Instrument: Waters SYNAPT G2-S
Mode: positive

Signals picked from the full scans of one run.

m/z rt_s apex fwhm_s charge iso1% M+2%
532.029 306 1.4e3 25 - - -
523.081 306 1.2e3 25 - - -
161.060 306 1.1e3 16 - - -
263.127 306 9.7e2 23 - - -
162.091 306 6.0e2 20 - - -
306.097 306 4.8e2 53 - - -
190.084 306 3.4e2 28 - - -
181.086 310 3.1e3 20 - - -
371.168 310 1.6e3 20 - - -
245.164 310 1.1e3 32 - - -
130.967 310 8.3e2 165 - - -
427.156 310 8.0e2 16 - - -
476.248 310 7.2e2 41 - - -
153.067 310 5.7e2 20 - - -
110.009 310 4.0e2 89 - - -
116.975 310 3.8e2 64 - - -
195.088 310 3.7e2 71 - - -
156.042 310 3.6e2 68 - - -
102.013 310 3.4e2 48 - - -
247.891 310 2.9e2 31 - - -
167.056 310 1.8e2 25 - - -
190.933 315 1.8e3 138 - - -
231.100 315 1.5e3 23 - - -
415.136 315 1.3e3 16 - - -
471.219 315 1.2e3 28 - - -
142.966 315 7.8e2 93 - - -
386.150 315 7.2e2 36 - - -
245.895 315 6.1e2 81 - - -
111.969 315 3.5e2 44 - - -
201.162 315 2.7e2 32 - - -
268.910 318 1.5e3 63 - - -
151.923 318 1.4e3 125 - - -
158.961 318 1.1e3 40 - - -
181.072 318 6.0e2 60 - - -
167.917 318 5.6e2 174 - - -
192.949 318 5.4e2 36 - - -
411.237 318 4.9e2 28 - - -
209.939 318 4.7e2 101 - - -
429.172 322 2.6e3 20 - - -
108.081 322 1.5e3 32 - - -
318.227 322 1.3e3 23 - - -
236.938 322 1.1e3 101 - - -
383.132 322 8.4e2 16 - - -
191.941 322 7.0e2 40 - - -
181.933 322 5.7e2 116 - - -
309.939 322 3.0e2 25 - - -
213.922 322 2.5e2 25 - - -
379.100 326 2.8e3 20 - - -
370.222 326 2.7e3 16 - - -
433.182 326 2.6e3 21 - - -
235.170 326 2.5e3 23 - - -
375.144 326 2.4e3 20 - - -
239.059 326 2.4e3 25 - - -
147.081 326 2.3e3 20 - - -
245.076 326 1.8e3 25 - - -
208.944 326 8.6e2 89 - - -
149.024 326 5.8e2 41 - - -
349.200 330 2.2e3 12 - - -
126.972 330 1.2e3 210 - - -
285.185 330 1.1e3 20 - - -
107.049 330 8.2e2 20 - - -
210.034 330 8.2e2 32 - - -
114.972 330 7.0e2 170 - - -
209.929 330 4.7e2 104 - - -
117.960 330 4.3e2 64 - - -
193.916 330 3.0e2 68 - - -
133.065 335 3.2e3 21 - - -
113.964 335 2.7e3 239 - - -
363.105 335 2.2e3 20 - - -
141.959 335 1.3e3 205 - - -
316.212 335 1.0e3 32 - - -
425.142 338 2.5e3 28 - - -
431.187 338 2.2e3 57 - - -
473.198 338 2.1e3 16 - - -
131.951 338 5.4e2 150 - - -
343.131 343 1.8e3 23 - - -
346.258 343 1.5e3 28 - - -
159.077 343 1.1e3 15 - - -
195.137 346 2.1e3 17 - - -
217.104 346 7.4e2 141 - - -
415.156 346 5.0e2 29 - - -
125.096 350 2.9e3 15 - - -
433.146 355 1.6e3 32 - - -
165.054 355 9.2e2 37 - - -
211.132 355 7.0e2 29 - - -
499.214 358 1.7e3 32 - - -
409.181 358 1.6e3 25 - - -
309.130 358 1.2e3 71 - - -
236.168 358 1.1e3 36 - - -
469.203 363 3.0e3 29 - - -
201.128 363 2.9e3 33 - - -
450.178 363 2.7e3 32 - - -
217.123 363 2.1e3 75 - - -
488.248 363 1.4e3 17 - - -
411.198 367 3.1e3 20 - - -
435.161 367 3.0e3 29 - - -
427.157 367 2.9e3 20 - - -
203.143 367 2.2e3 71 - - -
467.190 367 1.9e3 29 - - -
459.182 367 1.5e3 36 - - -
301.076 367 1.1e3 37 - - -
307.153 367 7.8e2 25 - - -
149.132 371 3.0e3 38 - - -
367.209 371 2.9e3 17 - - -
118.065 371 2.7e3 58 - - -
143.085 371 2.6e3 42 - - -
479.188 371 2.3e3 32 - - -
227.143 371 2.1e3 24 - - -
169.102 371 2.1e3 42 - - -
183.117 371 2.1e3 58 - - -
211.148 371 2.0e3 54 - - -
187.112 371 1.7e3 25 - - -
121.065 371 1.6e3 29 - - -
217.159 371 1.6e3 20 - - -
181.101 371 1.3e3 38 - - -
195.118 371 1.3e3 42 - - -
433.185 371 1.2e3 32 - - -
333.189 375 2.9e3 17 - - -
275.126 375 2.6e3 25 - - -
233.154 375 2.6e3 58 - - -
219.138 375 2.3e3 58 - - -
135.081 375 2.1e3 41 - - -
259.094 375 1.8e3 25 - - -
181.086 375 1.6e3 24 - - -
173.096 375 1.5e3 62 - - -
281.173 379 2.9e3 34 - - -
399.200 379 2.3e3 21 - - -
194.118 379 1.9e3 63 - - -
197.133 379 1.8e3 49 - - -
231.138 379 1.5e3 63 - - -
379.173 379 1.4e3 34 - - -
303.157 379 1.4e3 50 - - -
215.143 379 1.3e3 34 - - -
227.180 379 1.2e3 83 - - -
301.141 384 3.0e3 38 - - -
171.117 384 2.6e3 34 - - -
213.164 384 2.6e3 29 - - -
514.264 384 2.6e3 13 - - -
259.133 384 2.6e3 21 - - -
263.163 384 2.6e3 58 - - -
281.136 384 2.1e3 37 - - -
157.101 384 1.8e3 58 - - -
177.128 384 1.5e3 90 - - -
555.274 384 1.3e3 22 - - -
191.143 384 9.0e2 58 - - -
427.193 387 2.0e3 33 - - -
401.213 387 2.0e3 46 - - -
293.173 387 1.6e3 58 - - -
279.211 387 1.6e3 34 - - -
347.184 387 1.6e3 53 - - -
189.127 387 1.5e3 63 - - -
339.178 387 1.3e3 66 - - -
333.205 387 8.1e2 41 - - -
247.169 392 3.1e3 33 - - -
735.357 392 2.8e3 24 - - -
509.274 392 2.8e3 29 - - -
172.976 392 2.8e3 58 - - -
229.159 392 2.7e3 24 - - -
382.259 392 2.0e3 38 - - -
273.185 392 1.9e3 26 - - -
337.162 392 1.7e3 70 - - -
393.224 392 1.6e3 92 - - -
309.168 392 1.5e3 90 - - -
177.164 392 1.3e3 66 - - -
325.199 392 9.5e2 38 - - -
159.080 396 2.3e3 26 - - -
533.235 396 2.2e3 51 - - -
185.132 396 2.1e3 58 - - -
249.148 396 1.8e3 45 - - -
177.091 396 1.6e3 34 - - -
163.112 396 1.5e3 71 - - -
395.240 396 1.5e3 66 - - -
265.142 401 2.8e3 29 - - -
275.163 401 2.1e3 21 - - -
261.148 401 2.0e3 62 - - -
249.185 401 1.8e3 63 - - -
363.179 401 1.8e3 55 - - -
109.102 401 1.6e3 92 - - -
425.177 401 1.6e3 41 - - -
235.169 401 1.6e3 62 - - -
259.169 401 8.2e2 29 - - -
535.250 404 2.1e3 20 - - -
315.196 404 2.0e3 29 - - -
736.361 404 1.3e3 24 - - -
319.151 404 1.3e3 34 - - -
195.912 404 1.3e3 52 - - -
165.127 404 1.1e3 29 - - -
469.201 404 9.1e2 36 - - -
261.185 404 9.0e2 36 - - -
379.245 408 3.0e3 12 - - -
307.190 408 1.3e3 50 - - -
539.282 408 9.3e2 29 - - -
271.170 408 8.2e2 37 - - -
487.229 413 3.0e3 24 - - -
337.252 413 2.9e3 42 - - -
303.195 413 2.2e3 42 - - -
193.122 413 2.1e3 53 - - -
379.210 413 2.1e3 58 - - -
353.194 413 2.1e3 38 - - -
205.122 413 1.9e3 83 - - -
